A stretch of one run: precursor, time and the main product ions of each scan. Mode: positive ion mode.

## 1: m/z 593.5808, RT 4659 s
585.2280,1.000; 576.4662,0.215; 575.5017,0.260; 337.3623,0.165; 319.3548,0.094; 310.3209,0.095; 309.3450,0.322; 297.2527,0.100; 281.3058,0.113; 141.1501,0.087

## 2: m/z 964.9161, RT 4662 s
691.6864,0.466; 663.6543,0.986; 579.5486,1.000

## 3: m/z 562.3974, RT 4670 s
551.8844,0.136; 545.5087,0.599; 544.5217,1.000; 532.4864,0.218; 526.4353,0.142; 480.4016,0.175; 460.9889,0.135; 397.9455,0.151; 321.1279,0.148; 309.1786,0.140

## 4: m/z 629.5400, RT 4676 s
555.5705,0.042; 346.2428,0.043; 345.2542,0.307; 343.3064,0.302; 342.2794,0.534; 341.2931,1.000; 289.2973,0.073; 271.3317,0.084; 267.2989,0.063; 163.2027,0.045

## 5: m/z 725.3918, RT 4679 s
708.4794,0.271; 707.6341,0.350; 666.5128,1.000; 365.3429,0.773; 364.2598,0.784; 362.2983,0.327; 361.3155,0.316; 351.3429,0.503; 339.9703,0.109; 333.3753,0.089

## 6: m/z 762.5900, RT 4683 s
744.6820,0.063; 719.5003,0.041; 621.8354,0.047; 577.5637,0.124; 378.3265,0.046; 185.9854,0.087; 185.1034,0.203; 184.0244,1.000

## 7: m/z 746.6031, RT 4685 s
729.4480,0.043; 704.5107,0.040; 703.5573,0.156; 605.5790,1.000; 184.0153,0.973

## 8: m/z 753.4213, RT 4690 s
736.5465,0.227; 735.7023,0.497; 612.6810,0.157; 393.3491,0.790; 392.2934,1.000; 379.3725,0.592; 365.1907,0.167; 364.3080,0.139; 362.2264,0.247; 361.4020,0.312

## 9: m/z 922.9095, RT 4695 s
905.8638,0.406; 887.8917,0.119; 866.0043,0.150; 837.7605,0.153; 649.6876,0.240; 640.6950,0.131; 623.5952,0.108; 593.8149,0.121; 577.6240,1.000; 311.3022,0.129

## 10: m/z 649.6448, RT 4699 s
632.6348,0.472; 631.6447,1.000; 393.4243,0.227; 365.4198,0.283; 347.4143,0.422; 309.2744,0.334; 253.1800,0.225; 239.2106,0.232; 225.2247,0.301; 183.2076,0.315

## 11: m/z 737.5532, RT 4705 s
720.5292,0.254; 719.6754,0.471; 663.5928,0.366; 613.6859,0.203; 519.3853,0.174; 455.3697,0.120; 263.1240,1.000; 245.2786,0.140; 186.9610,0.115; 184.0797,0.323

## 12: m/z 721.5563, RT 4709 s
704.3987,0.375; 703.4808,0.244; 661.5516,0.273; 623.4147,0.093; 606.5638,0.419; 597.4995,0.213; 596.3879,0.135; 595.4235,0.855; 185.0432,0.238; 184.1217,1.000

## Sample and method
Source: Homo sapiens
Instrument: LTQ Orbitrap Velos
Preparation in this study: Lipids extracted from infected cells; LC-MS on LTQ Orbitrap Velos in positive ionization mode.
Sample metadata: material: cells; time: 24 h post-infection; method: lipidomics, positive ionization, LTQ Orbitrap Velos; dose: MOI 5; strain: 2B4; treatment: icSARS-CoV delta ORF6 mutant infection
Project: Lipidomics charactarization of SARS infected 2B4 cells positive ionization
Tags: proteomics
Repository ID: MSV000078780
